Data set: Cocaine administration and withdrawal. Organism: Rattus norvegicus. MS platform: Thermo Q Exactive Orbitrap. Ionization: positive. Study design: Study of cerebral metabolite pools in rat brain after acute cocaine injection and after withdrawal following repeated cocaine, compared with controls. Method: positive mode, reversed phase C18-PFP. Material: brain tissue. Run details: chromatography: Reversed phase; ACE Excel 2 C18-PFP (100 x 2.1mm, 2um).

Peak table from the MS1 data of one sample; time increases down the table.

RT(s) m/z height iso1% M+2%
30 154.8 8.8e4 - -
32 308.2 6.9e4 - -
32 194.8 1.0e5 - -
32 184.3 6.4e4 - -
32 231.1 3.9e4 - -
32 348.1 3.7e4 - -
32 487.0 3.4e4 - -
32 420.3 3.4e4 - -
33 246.9 1.3e5 - -
33 402.6 1.2e5 31 23
33 400.4 1.1e5 - -
33 303.9 7.3e4 - -
33 401.6 7.3e4 - -
33 248.8 6.7e4 - -
33 514.5 5.9e4 - -
33 416.8 5.7e4 - -
33 262.8 5.4e4 - -
33 236.8 5.3e4 23 -
33 515.9 4.5e4 - -
33 516.6 4.2e4 - -
33 512.6 3.7e4 - -
33 594.1 3.4e4 - -
33 428.5 3.3e4 - -
33 286.3 3.3e4 - -
33 234.0 1.5e5 - -
33 249.9 4.1e4 - -
33 415.5 3.8e4 - -
33 543.1 3.6e4 - -
33 254.9 3.6e4 - -
33 468.5 3.4e4 - -
33 451.1 3.4e4 - -
33 180.9 1.2e5 - -
33 120.3 8.6e4 - -
33 265.2 7.7e4 - -
33 161.1 6.0e4 - -
33 247.9 5.3e4 - -
33 617.9 4.5e4 - -
33 306.5 4.4e4 - -
33 515.2 3.8e4 - -
33 472.7 3.8e4 - -
33 443.8 3.6e4 - -
33 405.7 3.4e4 - -
34 304.6 1.2e5 - -
34 251.1 1.1e5 - -
34 423.8 4.7e4 - -
34 252.2 4.5e4 - -
34 348.5 4.2e4 - -
34 260.8 4.2e4 - -
34 204.3 3.9e4 - -
34 432.1 3.7e4 - -
34 264.1 3.5e4 - -
34 424.9 3.3e4 - -
34 306.9 4.2e4 - -
35 215.2 6.3e4 - -
35 301.0 5.6e4 - -
35 183.1 8.7e4 - -
35 173.0 3.7e4 - -
35 320.9 3.7e4 - -
35 388.8 4.0e4 - -
35 298.3 3.8e4 - -
35 608.7 3.5e4 - -
36 556.9 3.6e4 - -
36 494.1 3.4e4 - -
36 985.3 3.2e4 - -
36 510.7 1.2e5 - -
36 168.3 9.1e4 - -
36 85.1 5.2e4 - -
36 834.7 5.2e4 - -
36 530.8 4.7e4 - -
36 715.5 4.3e4 - -
36 743.8 3.9e4 - -
36 689.8 3.4e4 - -
37 478.8 1.5e5 - -
37 243.0 1.3e5 - -
37 358.9 1.3e5 - -
37 578.8 1.2e5 - -
37 562.5 1.1e5 - -
37 310.9 9.2e4 - -
37 546.6 9.1e4 - -
37 630.6 9.1e4 - -
37 193.0 8.7e4 - -
37 159.1 8.4e4 - -
37 594.6 8.3e4 44 -
37 698.6 6.9e4 - -
37 519.9 6.5e4 - -
37 766.6 6.3e4 - -
37 682.7 6.3e4 - -
37 614.7 6.1e4 57 -
37 496.8 6.1e4 - -
37 564.8 5.4e4 - -
37 632.6 5.4e4 - -
37 639.8 5.2e4 - -
37 918.7 5.0e4 - -
37 277.0 4.9e4 - -
37 850.7 4.9e4 - -
37 729.8 4.5e4 - -
37 444.7 3.9e4 - -
37 868.7 3.8e4 - -
37 865.1 3.4e4 - -
37 672.8 3.2e4 - -
